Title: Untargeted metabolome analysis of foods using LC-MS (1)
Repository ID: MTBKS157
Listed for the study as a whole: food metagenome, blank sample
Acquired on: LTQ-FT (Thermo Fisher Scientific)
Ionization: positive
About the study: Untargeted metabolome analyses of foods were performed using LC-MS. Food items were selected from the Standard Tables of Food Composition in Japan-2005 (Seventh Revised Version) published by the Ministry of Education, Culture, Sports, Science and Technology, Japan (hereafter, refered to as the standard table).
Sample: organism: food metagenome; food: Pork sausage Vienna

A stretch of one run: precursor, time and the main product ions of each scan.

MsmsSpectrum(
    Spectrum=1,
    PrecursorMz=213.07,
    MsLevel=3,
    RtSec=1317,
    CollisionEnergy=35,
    peaks=[(69.9090, 27), (115.9951, 100)]
)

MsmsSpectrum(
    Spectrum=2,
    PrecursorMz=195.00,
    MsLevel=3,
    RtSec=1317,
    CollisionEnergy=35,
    peaks=[(98.0728, 5), (125.8998, 100), (166.9601, 15), (189.1304, 6)]
)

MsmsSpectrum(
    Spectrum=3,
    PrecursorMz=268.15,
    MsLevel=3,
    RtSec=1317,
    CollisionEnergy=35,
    peaks=[(212.0505, 100), (252.1188, 8)]
)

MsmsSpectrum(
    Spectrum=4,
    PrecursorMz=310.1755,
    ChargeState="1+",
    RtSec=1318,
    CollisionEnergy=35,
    peaks=[(115.8880, 4), (167.0216, 2), (194.9615, 48), (213.0970, 100)]
)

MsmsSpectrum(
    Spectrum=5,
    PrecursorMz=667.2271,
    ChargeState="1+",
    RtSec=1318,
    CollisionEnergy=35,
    peaks=[(414.9443, 21), (456.2538, 4), (486.9013, 11), (538.0552, 9), (562.0124, 11), (563.5443, 19), (569.0172, 23), (594.0881, 8), (638.1870, 28), (648.9814, 19), (650.2642, 100)]
)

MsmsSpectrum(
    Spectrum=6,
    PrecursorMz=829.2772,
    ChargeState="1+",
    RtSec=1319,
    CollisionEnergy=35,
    peaks=[(470.2296, 100), (604.1557, 14), (700.7329, 63), (731.1012, 63), (799.4265, 30)]
)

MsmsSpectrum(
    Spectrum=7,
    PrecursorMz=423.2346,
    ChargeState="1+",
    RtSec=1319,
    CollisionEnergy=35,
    peaks=[(260.9839, 3), (310.1923, 100), (339.3448, 3), (353.3523, 3), (365.2486, 15), (377.1329, 2), (387.1084, 9), (405.1214, 22), (408.0500, 5)]
)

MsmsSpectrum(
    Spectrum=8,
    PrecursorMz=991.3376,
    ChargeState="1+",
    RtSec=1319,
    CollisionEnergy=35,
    peaks=[(653.5356, 25), (684.1082, 23), (770.7504, 58), (774.8989, 100), (795.3347, 79), (825.9923, 39), (892.7190, 29)]
)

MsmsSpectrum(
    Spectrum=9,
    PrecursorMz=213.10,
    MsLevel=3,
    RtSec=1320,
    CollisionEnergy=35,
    peaks=[(69.8994, 31), (115.9147, 100)]
)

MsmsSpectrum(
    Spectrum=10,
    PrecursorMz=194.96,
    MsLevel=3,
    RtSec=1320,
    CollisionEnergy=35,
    peaks=[(125.8994, 100), (151.1606, 7), (167.0966, 17)]
)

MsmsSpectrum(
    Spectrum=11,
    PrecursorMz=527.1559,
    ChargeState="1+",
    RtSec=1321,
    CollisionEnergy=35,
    peaks=[(305.1140, 3), (347.2258, 63), (348.4077, 3), (365.2516, 100), (366.2609, 12), (467.2809, 54), (468.4175, 4), (509.2180, 21)]
)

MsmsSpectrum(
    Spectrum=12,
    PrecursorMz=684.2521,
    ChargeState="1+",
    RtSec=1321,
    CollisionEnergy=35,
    peaks=[(452.4304, 18), (486.1609, 11), (487.0956, 12), (512.1646, 32), (522.1733, 32), (538.2215, 18), (621.9627, 54), (648.1387, 29), (649.0004, 19), (653.6749, 26), (656.6053, 43), (665.8828, 100), (666.9188, 51)]
)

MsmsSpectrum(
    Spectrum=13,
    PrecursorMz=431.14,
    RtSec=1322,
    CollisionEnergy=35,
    peaks=[(136.9219, 100), (199.2233, 3), (265.0743, 4), (294.2784, 3), (333.2743, 15), (340.3795, 17), (349.7932, 7), (360.1877, 18), (369.3174, 5), (375.1886, 7), (377.0840, 4), (385.1690, 5), (397.1165, 12), (398.2221, 8), (412.8498, 13), (414.3752, 6), (415.8870, 8), (422.2498, 19)]
)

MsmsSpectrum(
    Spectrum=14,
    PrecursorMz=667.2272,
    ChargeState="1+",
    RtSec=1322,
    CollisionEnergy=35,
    peaks=[(518.0893, 100)]
)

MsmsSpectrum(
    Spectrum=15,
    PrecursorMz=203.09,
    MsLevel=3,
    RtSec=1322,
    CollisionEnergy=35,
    peaks=[(143.1542, 100)]
)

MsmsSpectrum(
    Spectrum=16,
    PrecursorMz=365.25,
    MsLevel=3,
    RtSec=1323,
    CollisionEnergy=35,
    peaks=[(203.0424, 100), (305.1008, 79), (347.2290, 87)]
)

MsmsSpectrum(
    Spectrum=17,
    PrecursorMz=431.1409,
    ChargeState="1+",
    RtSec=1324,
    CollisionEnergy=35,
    peaks=[(137.0043, 100), (199.0425, 6), (227.0645, 6), (245.2247, 5), (280.1443, 4), (284.2263, 10), (288.1479, 4), (302.2430, 6), (375.2690, 8), (386.3927, 10), (395.2145, 17), (404.6546, 6), (411.1898, 7), (412.4265, 24), (413.1771, 56), (422.4124, 7)]
)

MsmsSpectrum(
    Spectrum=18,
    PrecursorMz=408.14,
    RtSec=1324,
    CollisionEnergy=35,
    peaks=[(261.1584, 100), (279.0248, 3), (333.1837, 10)]
)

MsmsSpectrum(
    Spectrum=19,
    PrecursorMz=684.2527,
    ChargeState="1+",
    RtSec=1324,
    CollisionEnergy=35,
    peaks=[(325.1014, 16), (376.9786, 22), (486.9324, 51), (513.6725, 24), (537.3619, 15), (578.2377, 71), (586.2755, 32), (592.0638, 11), (630.5694, 100), (643.7843, 14), (674.5833, 47), (675.2042, 28)]
)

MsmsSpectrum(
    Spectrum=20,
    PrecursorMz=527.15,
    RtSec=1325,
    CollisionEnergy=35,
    peaks=[(347.2100, 53), (365.2642, 100), (366.2805, 7), (448.3156, 4), (455.1495, 3), (467.3403, 35), (468.2596, 6), (509.2761, 17), (510.2242, 3)]
)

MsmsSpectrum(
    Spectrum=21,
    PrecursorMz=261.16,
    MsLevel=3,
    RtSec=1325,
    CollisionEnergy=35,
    peaks=[(217.0858, 3), (243.0598, 100)]
)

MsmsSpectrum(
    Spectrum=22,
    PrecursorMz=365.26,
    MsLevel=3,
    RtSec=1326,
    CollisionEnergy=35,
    peaks=[(203.2260, 100), (274.1143, 4), (275.0844, 7), (305.0746, 91), (306.3550, 7), (339.9455, 5), (347.0748, 18)]
)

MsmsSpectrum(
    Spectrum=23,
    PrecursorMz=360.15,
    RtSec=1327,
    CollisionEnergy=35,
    peaks=[(162.8735, 4), (325.0071, 100), (342.0713, 10), (342.9299, 10)]
)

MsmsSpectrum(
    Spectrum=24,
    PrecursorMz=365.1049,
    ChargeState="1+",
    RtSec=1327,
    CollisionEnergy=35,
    peaks=[(136.9817, 2), (184.9460, 43), (203.1172, 100), (204.1788, 7), (233.2434, 5), (258.9785, 3), (305.2255, 36), (329.2213, 3), (335.1739, 4), (347.1371, 69), (348.0443, 5)]
)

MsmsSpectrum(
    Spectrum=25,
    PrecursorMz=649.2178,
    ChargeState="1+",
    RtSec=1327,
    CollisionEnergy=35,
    peaks=[(325.0944, 13), (510.1890, 11), (529.1937, 15), (604.8811, 12), (632.5009, 26), (639.0817, 100)]
)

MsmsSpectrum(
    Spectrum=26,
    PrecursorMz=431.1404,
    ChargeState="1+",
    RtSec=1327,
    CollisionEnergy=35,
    peaks=[(136.9912, 100), (156.1804, 3), (272.8828, 6), (274.9504, 3), (280.2643, 3), (297.0654, 6), (317.1181, 3), (333.1539, 3), (333.9202, 16), (358.3052, 4), (369.8046, 11), (371.1881, 6), (386.3187, 4), (390.1070, 5), (390.9458, 4), (395.4463, 7), (397.4106, 10), (413.2175, 26)]
)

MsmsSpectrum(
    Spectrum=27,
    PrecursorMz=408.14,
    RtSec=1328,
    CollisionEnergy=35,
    peaks=[(213.1479, 2), (243.0526, 4), (261.2021, 100), (278.9315, 3), (307.9298, 2), (333.1482, 8), (390.1188, 4)]
)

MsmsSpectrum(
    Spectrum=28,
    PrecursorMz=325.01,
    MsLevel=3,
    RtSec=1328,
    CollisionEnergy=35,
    peaks=[(145.0135, 100), (296.9626, 61)]
)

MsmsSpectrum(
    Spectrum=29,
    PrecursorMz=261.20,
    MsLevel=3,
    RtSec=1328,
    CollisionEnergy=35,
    peaks=[(217.0266, 4), (243.1070, 100), (243.9734, 3)]
)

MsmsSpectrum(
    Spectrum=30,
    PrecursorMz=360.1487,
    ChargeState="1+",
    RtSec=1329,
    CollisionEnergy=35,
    peaks=[(162.8596, 3), (288.7598, 4), (324.3057, 7), (324.9597, 100), (342.0844, 11), (342.9970, 11)]
)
